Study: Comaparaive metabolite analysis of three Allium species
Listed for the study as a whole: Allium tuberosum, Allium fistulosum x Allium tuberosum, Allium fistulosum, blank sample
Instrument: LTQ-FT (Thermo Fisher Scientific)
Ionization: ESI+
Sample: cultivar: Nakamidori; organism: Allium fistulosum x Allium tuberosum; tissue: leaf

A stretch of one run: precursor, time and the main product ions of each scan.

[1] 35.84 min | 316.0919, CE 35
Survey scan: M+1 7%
{298.244, 999}, {261.091, 391}, {288.135, 239}, {298.916, 101}, {268.259, 96}, {275.062, 87}, {212.253, 81}, {262.316, 70}, {207.973, 69}, {274.096, 64}, {185.032, 55}, {225.895, 54}, {212.952, 51}, {179.080, 50}

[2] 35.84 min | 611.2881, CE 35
{398.250, 999}, {449.230, 970}, {448.189, 440}, {397.276, 437}, {578.217, 332}, {450.315, 270}, {399.358, 181}, {437.164, 153}, {195.060, 144}, {366.228, 123}, {579.235, 113}, {369.221, 109}, {436.134, 88}, {593.247, 78}

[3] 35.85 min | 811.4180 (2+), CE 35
{736.637, 999}, {680.092, 448}, {737.668, 200}, {788.133, 169}, {1164.576, 149}, {1165.592, 124}, {666.127, 113}, {722.626, 105}, {793.416, 105}, {680.948, 102}, {789.047, 60}, {1222.588, 59}, {801.718, 58}, {1221.634, 57}

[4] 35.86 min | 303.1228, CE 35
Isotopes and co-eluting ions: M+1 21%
{245.128, 999}, {187.082, 282}, {262.807, 116}, {285.179, 108}, {256.181, 96}, {185.107, 92}, {188.974, 64}, {284.316, 45}, {295.036, 43}, {259.296, 34}, {275.023, 34}, {247.103, 32}, {249.109, 31}, {200.973, 29}

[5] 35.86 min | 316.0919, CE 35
{298.350, 999}, {297.351, 361}, {242.122, 260}, {280.252, 223}, {261.064, 221}, {274.887, 207}, {288.145, 175}, {272.267, 160}, {268.152, 108}, {262.287, 87}, {260.178, 77}, {271.253, 73}, {254.170, 69}, {287.318, 68}

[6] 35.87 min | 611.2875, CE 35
{398.232, 999}, {449.189, 899}, {448.199, 406}, {397.240, 399}, {578.212, 340}, {450.310, 192}, {399.274, 150}, {437.117, 133}, {195.109, 122}, {366.210, 115}, {579.251, 83}, {369.225, 79}, {196.208, 65}, {593.103, 59}

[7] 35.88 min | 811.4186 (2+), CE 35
{736.590, 999}, {680.117, 478}, {737.465, 167}, {1164.529, 161}, {722.665, 122}, {666.063, 108}, {787.870, 102}, {788.610, 96}, {793.384, 91}, {1165.489, 91}, {680.947, 85}, {1221.563, 84}, {801.832, 77}, {1065.431, 73}

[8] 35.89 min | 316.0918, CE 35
{298.372, 999}, {280.290, 286}, {273.150, 245}, {260.906, 196}, {288.170, 174}, {242.207, 147}, {301.061, 115}, {247.059, 96}, {264.830, 85}, {275.001, 74}, {292.946, 70}, {177.146, 63}, {212.224, 63}, {271.883, 62}

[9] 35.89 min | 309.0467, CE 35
{280.948, 999}, {245.083, 871}, {267.044, 431}, {202.980, 200}, {244.233, 147}, {246.100, 128}, {266.033, 117}, {209.194, 112}, {202.010, 110}, {279.904, 99}, {291.082, 90}, {210.036, 75}, {176.007, 64}, {268.140, 48}

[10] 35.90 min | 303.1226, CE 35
{245.097, 999}, {185.087, 213}, {187.034, 188}, {259.130, 74}, {165.074, 56}, {262.709, 52}, {285.250, 42}, {247.065, 40}, {260.002, 35}, {243.120, 35}, {189.020, 34}, {277.978, 23}, {288.069, 23}, {262.056, 22}

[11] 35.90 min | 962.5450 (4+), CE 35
{1091.919, 999}, {1124.954, 750}, {879.412, 517}, {916.989, 291}, {1037.609, 267}, {1004.084, 176}, {846.733, 132}, {1162.663, 132}, {1209.178, 126}, {572.195, 116}, {817.208, 116}, {473.028, 115}, {835.992, 106}, {1003.472, 98}

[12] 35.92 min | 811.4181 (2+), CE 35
{736.347, 999}, {736.987, 993}, {680.054, 775}, {1164.515, 315}, {722.651, 252}, {788.528, 198}, {1165.588, 187}, {787.797, 186}, {680.983, 176}, {1065.501, 119}, {793.271, 113}, {665.779, 110}, {801.710, 110}, {1221.610, 104}

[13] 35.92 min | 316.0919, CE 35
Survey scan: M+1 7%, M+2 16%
{298.214, 999}, {280.268, 354}, {260.895, 352}, {297.218, 191}, {288.151, 178}, {307.688, 155}, {282.978, 116}, {250.112, 95}, {301.007, 94}, {270.179, 85}, {294.286, 83}, {275.205, 77}, {272.871, 77}, {302.854, 77}

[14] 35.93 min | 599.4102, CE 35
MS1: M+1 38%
{221.185, 999}, {507.300, 439}, {391.344, 395}, {581.290, 366}, {427.240, 244}, {419.368, 170}, {299.235, 159}, {247.227, 112}, {365.238, 105}, {287.241, 101}, {563.467, 86}, {207.188, 74}, {453.488, 73}, {441.419, 68}

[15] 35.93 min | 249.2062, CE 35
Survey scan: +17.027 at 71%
{204.941, 999}, {173.091, 784}, {221.002, 414}, {223.090, 362}, {206.148, 304}, {115.056, 214}, {86.054, 128}, {208.096, 110}, {175.048, 105}, {241.174, 98}, {203.025, 95}, {221.987, 93}, {117.047, 79}, {233.052, 79}

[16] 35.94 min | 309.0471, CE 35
{281.003, 999}, {245.033, 770}, {267.105, 377}, {203.027, 182}, {280.307, 133}, {246.137, 131}, {266.066, 116}, {201.924, 75}, {210.142, 69}, {175.056, 68}, {209.106, 66}, {291.095, 61}, {243.961, 48}, {268.079, 41}

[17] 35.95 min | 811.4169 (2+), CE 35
{736.574, 999}, {680.103, 533}, {788.112, 195}, {737.521, 181}, {1164.528, 166}, {722.583, 125}, {793.260, 105}, {1165.515, 102}, {680.994, 98}, {665.785, 95}, {801.745, 89}, {666.567, 71}, {1065.512, 70}, {789.076, 64}

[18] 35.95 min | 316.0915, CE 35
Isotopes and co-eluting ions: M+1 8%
{298.264, 999}, {280.270, 424}, {260.818, 188}, {297.262, 111}, {274.341, 77}, {307.307, 77}, {268.247, 76}, {258.144, 51}, {213.199, 51}, {144.969, 50}, {288.162, 44}, {279.107, 39}, {133.080, 35}, {221.848, 32}

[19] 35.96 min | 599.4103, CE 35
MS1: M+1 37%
{221.166, 999}, {581.466, 375}, {507.349, 374}, {391.258, 286}, {427.391, 275}, {299.209, 156}, {203.253, 132}, {419.366, 124}, {563.424, 96}, {365.290, 78}, {247.271, 72}, {211.238, 59}, {373.304, 58}, {287.333, 57}

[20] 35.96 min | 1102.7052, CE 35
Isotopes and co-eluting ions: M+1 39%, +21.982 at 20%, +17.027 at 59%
{665.265, 999}, {666.243, 891}, {647.311, 330}, {485.301, 313}, {1084.708, 301}, {1044.506, 279}, {648.232, 231}, {486.232, 166}, {1083.811, 160}, {608.250, 134}, {892.375, 130}, {971.538, 120}, {893.493, 112}, {607.169, 104}

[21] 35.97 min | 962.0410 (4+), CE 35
{1091.753, 999}, {1124.921, 755}, {916.974, 456}, {879.339, 370}, {817.240, 215}, {1037.458, 211}, {1118.549, 186}, {572.144, 161}, {941.800, 158}, {1003.755, 155}, {1096.265, 154}, {1085.836, 144}, {846.230, 117}, {1209.278, 109}

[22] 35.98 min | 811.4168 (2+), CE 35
{736.599, 999}, {680.262, 586}, {788.112, 209}, {1164.541, 168}, {666.083, 138}, {722.618, 135}, {737.534, 134}, {1165.600, 107}, {793.242, 83}, {801.833, 76}, {1221.622, 75}, {1065.470, 71}, {789.135, 52}, {794.086, 48}

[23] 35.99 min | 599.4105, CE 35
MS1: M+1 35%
{221.083, 999}, {507.305, 301}, {391.366, 286}, {581.415, 272}, {427.284, 204}, {299.283, 125}, {419.430, 121}, {203.177, 113}, {247.204, 92}, {543.388, 70}, {365.295, 62}, {301.140, 59}, {207.241, 55}, {181.116, 54}

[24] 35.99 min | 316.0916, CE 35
{298.261, 999}, {280.225, 336}, {261.078, 322}, {273.084, 193}, {287.943, 175}, {242.079, 137}, {212.189, 110}, {250.266, 96}, {279.349, 69}, {204.106, 59}, {280.929, 59}, {286.119, 56}, {277.186, 52}, {289.795, 52}

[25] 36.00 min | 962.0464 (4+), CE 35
{1091.811, 999}, {1124.775, 939}, {879.312, 692}, {1003.630, 542}, {1037.354, 406}, {917.064, 305}, {1118.458, 280}, {846.334, 270}, {572.187, 189}, {1085.911, 186}, {834.174, 169}, {1209.168, 169}, {836.264, 144}, {1162.249, 140}

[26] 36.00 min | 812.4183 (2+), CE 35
{737.137, 999}, {680.689, 480}, {738.075, 314}, {789.068, 225}, {1166.531, 134}, {681.546, 132}, {666.730, 108}, {1165.570, 94}, {794.585, 87}, {723.638, 86}, {802.760, 85}, {722.996, 67}, {1067.462, 55}, {1066.437, 45}

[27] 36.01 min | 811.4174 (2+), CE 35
{736.611, 999}, {680.159, 531}, {737.561, 167}, {1164.592, 167}, {788.144, 167}, {722.573, 142}, {1165.559, 116}, {1065.555, 100}, {681.115, 95}, {665.780, 91}, {666.625, 79}, {801.745, 72}, {1221.506, 63}, {789.148, 57}

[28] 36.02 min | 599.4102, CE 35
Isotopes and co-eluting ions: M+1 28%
{221.140, 999}, {581.366, 331}, {507.487, 326}, {427.436, 284}, {391.333, 265}, {299.231, 149}, {419.384, 147}, {203.172, 130}, {247.193, 128}, {365.418, 76}, {287.247, 73}, {543.399, 72}, {563.458, 67}, {211.266, 65}

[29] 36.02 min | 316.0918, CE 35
{298.311, 999}, {280.274, 287}, {297.262, 210}, {242.223, 163}, {260.992, 154}, {307.203, 91}, {279.005, 77}, {250.222, 68}, {274.980, 49}, {177.135, 47}, {273.136, 40}, {270.202, 40}, {293.199, 32}, {232.106, 31}

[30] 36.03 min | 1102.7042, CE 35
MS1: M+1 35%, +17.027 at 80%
{665.297, 999}, {666.374, 855}, {1084.635, 338}, {647.315, 302}, {1044.370, 249}, {648.332, 242}, {485.268, 210}, {486.204, 202}, {1083.765, 186}, {893.439, 106}, {339.234, 104}, {892.507, 103}, {1043.506, 92}, {891.538, 82}

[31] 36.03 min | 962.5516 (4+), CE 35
{1091.928, 999}, {1124.906, 932}, {879.496, 738}, {917.203, 357}, {846.465, 273}, {1003.884, 270}, {1037.581, 226}, {817.339, 175}, {572.060, 171}, {1209.153, 156}, {472.974, 127}, {836.162, 120}, {1162.802, 118}, {1096.271, 87}

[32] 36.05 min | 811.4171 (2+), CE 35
{736.616, 999}, {680.108, 442}, {737.466, 205}, {1164.514, 175}, {722.624, 131}, {666.023, 122}, {1165.474, 118}, {681.040, 115}, {787.802, 105}, {788.623, 105}, {793.175, 77}, {1065.538, 76}, {1221.532, 66}, {1222.552, 58}

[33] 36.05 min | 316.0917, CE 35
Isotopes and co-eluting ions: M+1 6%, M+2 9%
{298.360, 999}, {297.674, 422}, {260.950, 295}, {250.312, 158}, {286.185, 102}, {287.316, 86}, {279.104, 78}, {288.203, 68}, {228.197, 53}, {299.221, 50}, {207.912, 42}, {289.176, 40}, {133.118, 38}, {268.983, 37}

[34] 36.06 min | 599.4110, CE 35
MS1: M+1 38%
{221.226, 999}, {507.349, 379}, {581.363, 346}, {391.291, 340}, {427.354, 215}, {299.187, 123}, {419.347, 122}, {203.204, 118}, {247.094, 115}, {563.449, 86}, {365.257, 80}, {441.438, 65}, {209.237, 63}, {373.202, 53}

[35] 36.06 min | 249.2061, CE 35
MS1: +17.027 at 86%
{173.074, 999}, {205.033, 540}, {115.008, 285}, {117.054, 223}, {220.934, 132}, {208.124, 129}, {175.012, 109}, {206.118, 99}, {222.941, 88}, {231.056, 77}, {101.108, 51}, {222.026, 44}, {191.138, 31}, {238.838, 25}

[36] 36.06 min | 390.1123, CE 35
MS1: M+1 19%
{308.072, 999}, {372.353, 284}, {371.688, 279}, {374.729, 272}, {346.185, 248}, {344.340, 147}, {358.046, 142}, {329.200, 135}, {381.115, 129}, {321.791, 117}, {319.050, 117}, {298.192, 116}, {357.403, 100}, {349.040, 100}

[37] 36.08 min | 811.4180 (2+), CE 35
{736.599, 999}, {680.091, 446}, {788.090, 182}, {1164.578, 153}, {737.527, 147}, {722.684, 114}, {1165.579, 108}, {680.999, 106}, {793.631, 85}, {666.520, 79}, {1065.514, 74}, {665.908, 70}, {1221.533, 68}, {801.737, 66}

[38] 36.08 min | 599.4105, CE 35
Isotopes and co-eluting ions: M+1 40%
{221.131, 999}, {391.287, 347}, {581.460, 337}, {507.367, 329}, {427.251, 259}, {299.126, 195}, {209.146, 118}, {247.177, 89}, {365.298, 88}, {419.393, 78}, {441.359, 71}, {373.238, 66}, {563.387, 60}, {453.415, 59}

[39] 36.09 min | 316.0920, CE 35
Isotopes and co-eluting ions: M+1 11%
{298.313, 999}, {280.292, 288}, {261.022, 149}, {279.129, 115}, {273.168, 88}, {288.224, 87}, {274.963, 73}, {242.232, 72}, {259.253, 66}, {219.049, 60}, {112.915, 50}, {215.813, 49}, {268.028, 47}, {293.300, 46}

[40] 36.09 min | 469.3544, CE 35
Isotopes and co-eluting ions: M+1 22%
{452.964, 999}, {424.939, 982}, {453.947, 889}, {425.940, 845}, {451.110, 506}, {353.124, 293}, {410.247, 205}, {215.941, 203}, {368.280, 183}, {423.052, 161}, {246.870, 160}, {427.866, 154}, {445.825, 148}, {355.075, 140}

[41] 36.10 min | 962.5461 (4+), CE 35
{1092.009, 999}, {1124.948, 605}, {879.433, 436}, {917.159, 354}, {1037.574, 237}, {846.416, 232}, {1003.875, 229}, {1118.522, 142}, {1209.225, 114}, {1162.792, 111}, {817.337, 109}, {572.221, 106}, {836.209, 93}, {473.051, 91}

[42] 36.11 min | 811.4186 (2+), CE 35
{736.592, 999}, {680.095, 557}, {737.460, 237}, {788.044, 219}, {1164.526, 160}, {722.624, 113}, {1165.545, 110}, {681.106, 98}, {666.403, 83}, {1065.549, 83}, {665.781, 74}, {793.097, 63}, {1221.602, 57}, {801.768, 46}

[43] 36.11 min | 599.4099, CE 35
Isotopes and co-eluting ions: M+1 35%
{221.145, 999}, {581.407, 351}, {391.325, 322}, {507.376, 283}, {427.415, 250}, {299.170, 152}, {419.313, 147}, {203.257, 145}, {563.494, 116}, {247.158, 97}, {365.271, 96}, {441.494, 71}, {209.159, 68}, {543.392, 65}

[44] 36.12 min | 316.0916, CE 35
{298.237, 999}, {280.243, 403}, {261.055, 360}, {297.072, 142}, {242.213, 114}, {259.100, 109}, {287.909, 105}, {274.781, 97}, {273.231, 73}, {278.924, 70}, {308.718, 62}, {148.171, 56}, {292.178, 43}, {241.150, 42}

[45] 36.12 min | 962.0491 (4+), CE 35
{1092.185, 999}, {1125.027, 878}, {879.493, 675}, {917.077, 433}, {1091.553, 408}, {1003.906, 305}, {1037.589, 265}, {846.429, 254}, {1162.630, 211}, {817.443, 189}, {1209.242, 182}, {472.998, 160}, {572.063, 150}, {1118.334, 147}

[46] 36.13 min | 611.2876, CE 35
{449.193, 999}, {398.272, 923}, {397.225, 440}, {448.178, 411}, {578.224, 350}, {450.260, 236}, {399.313, 207}, {437.253, 155}, {579.245, 131}, {195.067, 130}, {366.243, 126}, {369.207, 96}, {196.219, 68}, {436.349, 65}

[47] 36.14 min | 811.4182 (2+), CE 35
{737.026, 999}, {736.306, 897}, {679.866, 522}, {680.547, 445}, {788.171, 317}, {1164.535, 274}, {722.653, 248}, {666.034, 215}, {1165.530, 206}, {1065.431, 133}, {793.215, 123}, {1221.552, 104}, {1066.460, 93}, {802.180, 83}

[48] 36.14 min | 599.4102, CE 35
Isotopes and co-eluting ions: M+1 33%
{221.095, 999}, {581.318, 400}, {391.339, 299}, {427.243, 239}, {507.367, 232}, {203.228, 103}, {247.220, 98}, {299.209, 97}, {365.425, 77}, {373.344, 66}, {209.080, 65}, {183.149, 64}, {211.199, 64}, {287.177, 64}

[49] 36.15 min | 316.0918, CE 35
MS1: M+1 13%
{298.340, 999}, {261.136, 269}, {242.292, 133}, {258.105, 103}, {255.086, 91}, {273.261, 83}, {270.295, 69}, {207.806, 66}, {274.945, 54}, {295.299, 49}, {300.878, 48}, {256.034, 47}, {274.044, 42}, {291.147, 38}

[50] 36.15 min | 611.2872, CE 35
{398.265, 999}, {449.216, 970}, {397.257, 410}, {448.250, 404}, {578.243, 320}, {450.208, 160}, {399.351, 145}, {195.052, 144}, {437.153, 130}, {366.236, 119}, {579.275, 96}, {369.177, 83}, {236.130, 71}, {365.295, 69}

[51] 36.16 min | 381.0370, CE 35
{312.922, 999}, {311.908, 651}, {346.267, 228}, {363.254, 130}, {364.222, 120}, {340.182, 96}, {328.317, 72}, {307.009, 60}, {329.361, 44}, {339.294, 40}, {347.325, 27}

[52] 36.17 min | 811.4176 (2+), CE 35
{736.587, 999}, {680.113, 462}, {788.167, 193}, {737.502, 185}, {1164.561, 160}, {666.120, 115}, {1165.568, 114}, {722.652, 109}, {1065.455, 86}, {681.092, 71}, {793.136, 66}, {1221.582, 52}, {1066.531, 52}, {1222.606, 43}

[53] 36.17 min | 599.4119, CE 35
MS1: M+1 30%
{221.123, 999}, {507.307, 391}, {391.334, 346}, {581.451, 293}, {427.309, 216}, {299.139, 189}, {203.196, 131}, {419.242, 122}, {247.166, 109}, {373.265, 92}, {365.363, 74}, {563.577, 64}, {207.123, 59}, {209.182, 58}

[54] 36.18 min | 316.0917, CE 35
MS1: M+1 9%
{260.774, 999}, {280.331, 819}, {295.204, 514}, {242.139, 477}, {273.052, 454}, {274.759, 420}, {278.731, 391}, {308.105, 388}, {217.192, 361}, {268.990, 316}, {283.218, 293}, {173.122, 284}, {300.371, 256}, {132.161, 219}

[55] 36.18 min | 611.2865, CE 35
{449.180, 999}, {398.218, 929}, {397.208, 444}, {448.186, 374}, {578.211, 332}, {399.200, 161}, {450.292, 155}, {437.153, 148}, {195.061, 136}, {366.236, 107}, {579.279, 98}, {369.316, 76}, {593.233, 63}, {365.134, 63}

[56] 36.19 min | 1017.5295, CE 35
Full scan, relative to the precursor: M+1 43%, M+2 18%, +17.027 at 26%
{990.381, 999}, {985.119, 783}, {723.639, 746}, {855.657, 636}, {918.423, 552}, {901.589, 531}, {374.025, 344}, {719.099, 276}, {854.580, 268}, {677.087, 268}, {1000.634, 189}, {693.436, 167}, {646.859, 138}, {871.753, 62}

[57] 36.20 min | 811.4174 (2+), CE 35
{736.586, 999}, {679.832, 294}, {680.486, 289}, {737.480, 179}, {788.150, 174}, {1164.597, 171}, {722.642, 133}, {1165.613, 113}, {666.058, 101}, {793.167, 95}, {1221.509, 72}, {1065.445, 68}, {794.098, 61}, {789.011, 58}

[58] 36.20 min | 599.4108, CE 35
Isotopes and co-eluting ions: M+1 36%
{221.195, 999}, {581.468, 325}, {391.380, 321}, {507.385, 297}, {427.326, 188}, {299.266, 162}, {419.350, 126}, {247.188, 119}, {203.210, 99}, {373.340, 83}, {543.418, 71}, {207.189, 66}, {563.456, 63}, {287.282, 61}

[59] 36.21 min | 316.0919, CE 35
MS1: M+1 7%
{298.272, 999}, {242.184, 344}, {297.237, 334}, {280.230, 207}, {212.210, 183}, {260.943, 174}, {288.121, 125}, {286.022, 89}, {214.092, 76}, {301.084, 74}, {286.786, 67}, {135.102, 66}, {299.875, 63}, {262.225, 61}

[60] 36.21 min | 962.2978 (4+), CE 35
{1091.857, 999}, {1124.864, 715}, {879.443, 548}, {1003.887, 250}, {1037.446, 235}, {916.893, 231}, {846.426, 176}, {1209.193, 157}, {1118.804, 149}, {1085.998, 144}, {1162.602, 131}, {1096.244, 128}, {917.494, 99}, {473.111, 98}

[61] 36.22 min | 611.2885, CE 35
{398.296, 999}, {449.237, 973}, {448.224, 426}, {397.263, 400}, {578.264, 287}, {450.216, 175}, {399.236, 171}, {195.068, 141}, {369.192, 120}, {437.237, 114}, {366.320, 98}, {579.224, 84}, {365.267, 68}, {436.278, 66}

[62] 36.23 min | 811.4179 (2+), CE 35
{736.321, 999}, {737.007, 983}, {680.115, 841}, {788.094, 295}, {1164.574, 283}, {722.622, 195}, {1165.575, 147}, {681.155, 142}, {793.142, 126}, {665.846, 120}, {801.707, 119}, {1065.485, 118}, {666.558, 107}, {788.973, 104}

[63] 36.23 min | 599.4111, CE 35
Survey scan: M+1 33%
{221.125, 999}, {507.404, 314}, {581.441, 294}, {427.331, 260}, {391.354, 242}, {247.227, 127}, {299.171, 126}, {419.338, 104}, {203.212, 102}, {563.290, 69}, {365.212, 67}, {311.269, 65}, {543.344, 59}, {207.110, 52}

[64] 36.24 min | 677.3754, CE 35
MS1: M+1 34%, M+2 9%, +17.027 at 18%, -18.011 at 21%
{558.831, 999}, {559.518, 354}, {659.358, 297}, {575.905, 112}, {528.266, 79}, {548.733, 67}, {418.196, 58}, {633.549, 57}, {394.051, 57}, {459.245, 52}, {632.740, 50}, {631.289, 50}, {461.404, 48}, {616.333, 44}

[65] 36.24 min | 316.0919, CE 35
{298.335, 999}, {261.064, 370}, {280.263, 296}, {242.287, 228}, {250.312, 160}, {274.183, 153}, {272.922, 131}, {297.265, 103}, {307.077, 98}, {212.029, 97}, {283.316, 73}, {238.188, 70}, {177.049, 67}, {308.152, 66}

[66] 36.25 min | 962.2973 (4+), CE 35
{1091.907, 999}, {1124.908, 633}, {879.323, 413}, {1003.822, 265}, {917.400, 239}, {846.372, 184}, {1037.374, 181}, {1209.263, 149}, {1162.531, 132}, {572.120, 132}, {1085.786, 114}, {1096.250, 112}, {1118.792, 107}, {817.320, 104}

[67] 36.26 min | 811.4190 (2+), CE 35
{736.560, 999}, {680.083, 452}, {737.495, 183}, {788.148, 166}, {1164.559, 140}, {722.604, 118}, {666.089, 115}, {793.391, 109}, {681.011, 107}, {1165.562, 100}, {1065.421, 93}, {1221.570, 74}, {801.801, 55}, {1222.562, 48}

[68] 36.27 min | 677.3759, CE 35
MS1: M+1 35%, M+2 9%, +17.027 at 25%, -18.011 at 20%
{558.969, 999}, {659.247, 290}, {663.175, 78}, {631.308, 65}, {622.552, 64}, {543.351, 59}, {612.526, 54}, {573.478, 52}, {553.712, 44}, {669.031, 43}, {511.209, 42}, {592.312, 41}, {365.109, 40}, {632.760, 38}

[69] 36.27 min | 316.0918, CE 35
{298.316, 999}, {280.312, 440}, {261.050, 394}, {250.295, 172}, {275.065, 162}, {297.031, 130}, {273.214, 101}, {272.302, 97}, {261.853, 89}, {273.959, 85}, {287.872, 83}, {213.232, 74}, {287.184, 67}, {227.156, 59}

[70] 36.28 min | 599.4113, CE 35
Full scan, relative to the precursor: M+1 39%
{221.141, 999}, {581.437, 354}, {507.331, 318}, {391.237, 280}, {427.351, 253}, {299.210, 132}, {203.115, 113}, {419.304, 110}, {247.254, 80}, {563.457, 74}, {365.279, 74}, {207.100, 70}, {211.229, 62}, {287.244, 61}

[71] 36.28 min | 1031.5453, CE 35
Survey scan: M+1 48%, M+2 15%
{957.090, 999}, {868.396, 799}, {851.521, 675}, {959.556, 490}, {618.219, 475}, {648.377, 402}, {576.410, 378}, {895.086, 356}, {967.602, 353}, {1012.839, 335}, {794.591, 296}, {947.539, 262}, {782.064, 245}, {424.965, 221}

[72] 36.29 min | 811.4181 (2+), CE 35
{736.589, 999}, {680.506, 272}, {679.827, 253}, {1164.554, 193}, {788.134, 172}, {737.528, 158}, {722.637, 114}, {666.101, 111}, {1165.531, 82}, {793.593, 75}, {1065.434, 70}, {1221.581, 65}, {801.672, 61}, {727.948, 41}

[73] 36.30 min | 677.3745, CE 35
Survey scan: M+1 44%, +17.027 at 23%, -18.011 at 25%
{558.981, 999}, {659.327, 573}, {559.821, 103}, {515.317, 97}, {662.951, 79}, {602.821, 71}, {529.665, 67}, {655.105, 61}, {535.617, 54}, {565.644, 53}, {465.265, 50}, {352.940, 48}, {604.499, 47}, {628.951, 43}

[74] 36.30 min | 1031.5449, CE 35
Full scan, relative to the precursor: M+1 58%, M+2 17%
{869.314, 999}, {1012.153, 384}, {931.377, 290}, {891.039, 235}, {335.253, 101}, {722.383, 101}, {993.455, 93}, {949.101, 88}, {447.537, 84}, {952.221, 73}

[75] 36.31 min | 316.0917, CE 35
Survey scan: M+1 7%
{261.012, 999}, {280.269, 587}, {250.302, 435}, {262.225, 415}, {212.252, 414}, {279.112, 341}, {307.875, 265}, {288.195, 240}, {273.019, 236}, {254.145, 140}, {215.204, 132}, {94.948, 105}, {187.085, 102}, {238.224, 91}

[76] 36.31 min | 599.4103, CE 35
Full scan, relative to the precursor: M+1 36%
{221.136, 999}, {581.471, 427}, {507.321, 360}, {391.256, 344}, {427.289, 271}, {299.181, 159}, {419.323, 156}, {203.134, 125}, {247.213, 125}, {563.265, 90}, {365.267, 87}, {211.183, 72}, {373.325, 71}, {453.243, 64}

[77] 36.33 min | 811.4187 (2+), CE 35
{736.615, 999}, {679.838, 263}, {680.570, 242}, {788.170, 187}, {1164.509, 171}, {737.560, 136}, {722.705, 135}, {666.043, 115}, {1165.536, 104}, {1065.458, 72}, {802.012, 61}, {793.085, 60}, {1221.550, 54}, {1166.624, 42}

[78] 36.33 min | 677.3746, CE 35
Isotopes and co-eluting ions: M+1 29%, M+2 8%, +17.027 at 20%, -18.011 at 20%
{558.996, 999}, {659.327, 336}, {570.164, 135}, {572.399, 103}, {668.346, 88}, {663.115, 87}, {565.458, 85}, {573.283, 71}, {648.029, 65}, {535.372, 63}, {303.765, 61}, {515.255, 54}, {645.529, 46}, {596.169, 45}

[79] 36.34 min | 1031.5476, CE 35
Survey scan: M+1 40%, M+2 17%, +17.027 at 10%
{869.281, 999}, {730.987, 853}, {1009.959, 635}, {1001.884, 586}, {576.253, 431}, {817.453, 404}, {1003.586, 390}, {574.892, 383}, {502.066, 291}, {581.238, 284}, {722.695, 277}, {987.814, 254}, {395.402, 238}, {947.084, 234}

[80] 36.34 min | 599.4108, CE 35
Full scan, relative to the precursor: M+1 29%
{221.184, 999}, {507.364, 399}, {581.489, 350}, {391.243, 324}, {427.461, 284}, {247.185, 146}, {419.234, 144}, {203.215, 135}, {299.295, 129}, {373.300, 82}, {453.369, 78}, {563.479, 76}, {365.302, 72}, {543.336, 62}

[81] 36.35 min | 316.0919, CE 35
{298.345, 999}, {261.149, 275}, {295.166, 143}, {288.109, 80}, {262.110, 54}, {299.058, 51}, {197.910, 45}, {281.762, 43}, {270.156, 40}, {278.965, 36}, {185.164, 30}, {232.032, 29}, {286.030, 26}, {204.080, 26}

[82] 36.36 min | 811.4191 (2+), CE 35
{736.615, 999}, {680.068, 462}, {1164.482, 173}, {737.555, 136}, {666.120, 123}, {681.075, 104}, {787.920, 104}, {722.618, 101}, {1165.482, 88}, {788.712, 87}, {1065.481, 72}, {801.625, 65}, {1221.565, 57}, {793.136, 54}

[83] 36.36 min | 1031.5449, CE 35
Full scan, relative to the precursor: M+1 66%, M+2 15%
{869.492, 999}, {1010.821, 880}, {952.692, 321}, {916.546, 308}, {857.259, 248}, {763.697, 246}, {967.856, 240}, {922.911, 204}, {396.262, 180}, {497.800, 171}, {821.891, 159}, {985.160, 134}, {924.000, 133}, {689.564, 132}

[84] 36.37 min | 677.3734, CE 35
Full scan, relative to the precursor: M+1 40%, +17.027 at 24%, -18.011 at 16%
{559.070, 999}, {659.272, 478}, {631.201, 185}, {515.387, 145}, {619.318, 115}, {621.351, 111}, {674.640, 105}, {571.707, 100}, {535.399, 96}, {523.249, 86}, {553.328, 82}, {617.209, 82}, {650.874, 80}, {547.473, 67}

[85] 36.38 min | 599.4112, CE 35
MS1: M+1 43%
{221.056, 999}, {581.404, 363}, {391.301, 351}, {507.386, 338}, {427.322, 282}, {299.287, 156}, {203.189, 150}, {247.173, 138}, {419.310, 135}, {563.412, 91}, {373.234, 75}, {365.260, 75}, {525.364, 74}, {211.187, 70}

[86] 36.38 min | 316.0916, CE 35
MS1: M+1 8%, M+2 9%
{298.294, 999}, {280.207, 335}, {288.061, 204}, {261.042, 193}, {273.081, 185}, {270.130, 153}, {297.252, 137}, {250.242, 87}, {277.751, 71}, {201.201, 63}, {274.241, 61}, {283.238, 57}, {287.310, 55}, {257.258, 48}

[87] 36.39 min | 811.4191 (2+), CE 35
{736.571, 999}, {680.112, 517}, {737.533, 189}, {1164.530, 183}, {722.639, 138}, {787.860, 119}, {788.590, 110}, {665.850, 98}, {1165.573, 88}, {681.078, 77}, {666.503, 76}, {1221.555, 76}, {1065.490, 72}, {793.966, 57}

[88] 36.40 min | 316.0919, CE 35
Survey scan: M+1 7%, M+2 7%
{298.229, 999}, {280.257, 285}, {273.089, 175}, {261.095, 144}, {212.217, 102}, {287.983, 99}, {274.187, 85}, {297.250, 67}, {306.930, 65}, {185.094, 38}, {308.055, 36}, {188.206, 34}, {230.260, 33}, {304.744, 32}

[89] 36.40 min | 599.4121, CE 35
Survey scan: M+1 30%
{221.197, 999}, {581.408, 352}, {507.367, 303}, {391.236, 271}, {427.387, 188}, {419.396, 133}, {299.258, 130}, {203.230, 112}, {247.148, 110}, {563.420, 75}, {287.218, 67}, {365.401, 63}, {207.223, 58}, {211.233, 55}

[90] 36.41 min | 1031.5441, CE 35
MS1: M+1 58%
{1013.183, 999}, {1014.879, 993}, {945.943, 959}, {980.257, 921}, {937.071, 894}, {884.773, 840}, {669.305, 663}, {543.688, 569}, {869.608, 530}, {868.488, 499}, {363.861, 433}, {670.489, 326}, {531.452, 284}, {849.282, 273}

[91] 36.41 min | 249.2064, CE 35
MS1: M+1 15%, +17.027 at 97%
{173.009, 999}, {115.061, 416}, {116.977, 366}, {205.078, 305}, {175.028, 304}, {101.056, 136}, {220.836, 132}, {230.979, 131}, {133.070, 65}, {208.099, 61}, {206.101, 50}, {223.012, 49}, {159.081, 35}, {193.180, 30}
